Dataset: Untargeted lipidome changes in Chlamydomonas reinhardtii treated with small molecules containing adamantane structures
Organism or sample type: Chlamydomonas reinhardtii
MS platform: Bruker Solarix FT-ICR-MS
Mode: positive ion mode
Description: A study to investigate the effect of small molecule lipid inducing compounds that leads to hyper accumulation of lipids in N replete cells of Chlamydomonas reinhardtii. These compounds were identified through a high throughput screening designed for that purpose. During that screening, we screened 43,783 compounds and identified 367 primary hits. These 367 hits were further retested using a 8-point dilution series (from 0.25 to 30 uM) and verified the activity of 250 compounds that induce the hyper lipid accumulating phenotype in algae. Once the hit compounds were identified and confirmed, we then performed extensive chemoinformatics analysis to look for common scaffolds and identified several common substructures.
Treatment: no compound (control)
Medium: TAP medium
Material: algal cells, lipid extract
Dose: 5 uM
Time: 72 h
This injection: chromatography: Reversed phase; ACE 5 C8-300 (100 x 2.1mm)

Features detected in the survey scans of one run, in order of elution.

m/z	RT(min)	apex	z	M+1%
646.736	20.89	3.0e6	-	-
804.420	20.89	2.5e6	1	59
2252.126	20.91	8.0e6	-	-
767.448	20.91	7.4e6	1	46
254.181	20.91	3.7e6	-	-
805.546	20.91	2.2e6	1	33
190.872	20.91	2.1e6	-	-
1513.781	20.92	5.1e6	-	-
1512.438	20.92	3.7e6	1	54
1480.799	20.92	2.5e6	1	92
254.502	20.92	2.5e6	-	-
1509.320	20.92	2.4e6	-	-
190.622	20.93	6.5e6	-	-
1940.453	20.93	4.7e6	-	-
1927.939	20.93	4.3e6	-	-
1511.630	20.93	3.8e6	-	-
254.154	20.93	3.4e6	-	-
768.387	20.93	3.2e6	1	35
696.462	20.93	2.0e6	-	-
1507.298	20.94	5.9e6	1	67
583.392	20.94	4.1e6	1	52
1511.433	20.94	3.7e6	3	278
583.359	20.94	3.0e6	1	45
790.501	20.94	2.4e6	-	-
736.479	20.95	4.3e6	1	46
381.770	20.95	3.6e6	-	-
583.410	20.96	8.9e6	-	-
803.396	20.96	5.6e6	1	47
804.547	20.96	4.4e6	-	-
1506.097	20.96	3.8e6	-	-
736.422	20.96	2.8e6	1	36
1480.900	20.97	7.7e6	1	93
767.385	20.97	6.5e6	-	-
926.389	20.97	6.0e6	1	56
415.285	20.97	2.6e6	1	18
381.756	20.98	1.1e7	2	25
753.459	20.98	1.1e7	2	82
1671.967	20.98	8.3e6	-	-
152.503	20.98	4.1e6	-	-
254.509	20.98	3.1e6	-	-
1574.887	20.98	2.5e6	1	98
502.372	20.98	2.3e6	-	-
502.423	20.99	6.6e6	3	98
463.245	20.99	3.8e6	2	55
646.845	20.99	2.6e6	-	-
463.265	20.99	2.3e6	2	64
647.311	20.99	2.1e6	-	-
646.378	20.99	2.0e6	-	-
2164.306	20.99	2.0e6	1	58
401.736	21.00	3.6e6	2	56
926.313	21.00	3.2e6	1	54
762.756	21.00	3.0e6	-	-
1670.429	21.00	2.3e6	1	104
190.873	21.02	9.2e6	-	-
763.570	21.02	8.4e6	-	-
190.876	21.02	8.4e6	-	-
1670.686	21.02	6.4e6	1	96
415.770	21.02	5.2e6	2	28
1511.613	21.02	4.3e6	-	-
1923.796	21.02	2.9e6	-	-
762.049	21.02	2.7e6	-	-
401.751	21.02	2.2e6	2	54
765.445	21.03	1.1e7	-	-
381.716	21.03	1.0e7	-	-
804.503	21.03	8.9e6	-	-
762.173	21.03	7.3e6	2	107
762.702	21.03	4.8e6	-	-
762.142	21.03	4.5e6	-	-
584.414	21.03	3.6e6	1	25
762.772	21.03	3.2e6	-	-
803.419	21.03	2.7e6	-	-
762.802	21.03	2.7e6	-	-
254.833	21.03	2.6e6	-	-
207.636	21.03	2.5e6	-	-
762.843	21.03	2.3e6	1	31
152.513	21.04	4.6e6	-	-
415.280	21.04	4.1e6	-	-
761.454	21.04	2.1e6	2	55
152.506	21.06	1.1e7	-	-
152.509	21.06	6.7e6	-	-
415.235	21.06	5.1e6	2	44
803.335	21.06	3.9e6	-	-
276.836	21.06	2.9e6	3	39
584.393	21.06	2.1e6	-	-
415.268	21.07	1.1e7	-	-
276.851	21.07	4.1e6	3	44
502.736	21.07	2.2e6	-	-
152.505	21.08	8.0e6	-	-
762.713	21.08	4.9e6	-	-
761.472	21.08	2.0e6	-	-
1575.998	21.09	2.6e6	-	-
754.132	21.09	2.3e6	-	-
502.283	21.10	5.4e6	3	82
1126.188	21.10	4.9e6	1	28
762.110	21.10	3.4e6	-	-
1126.689	21.10	3.3e6	-	-
762.815	21.10	2.6e6	1	53
763.704	21.10	2.6e6	-	-
502.997	21.10	2.1e6	-	-
1126.418	21.10	2.0e6	-	-
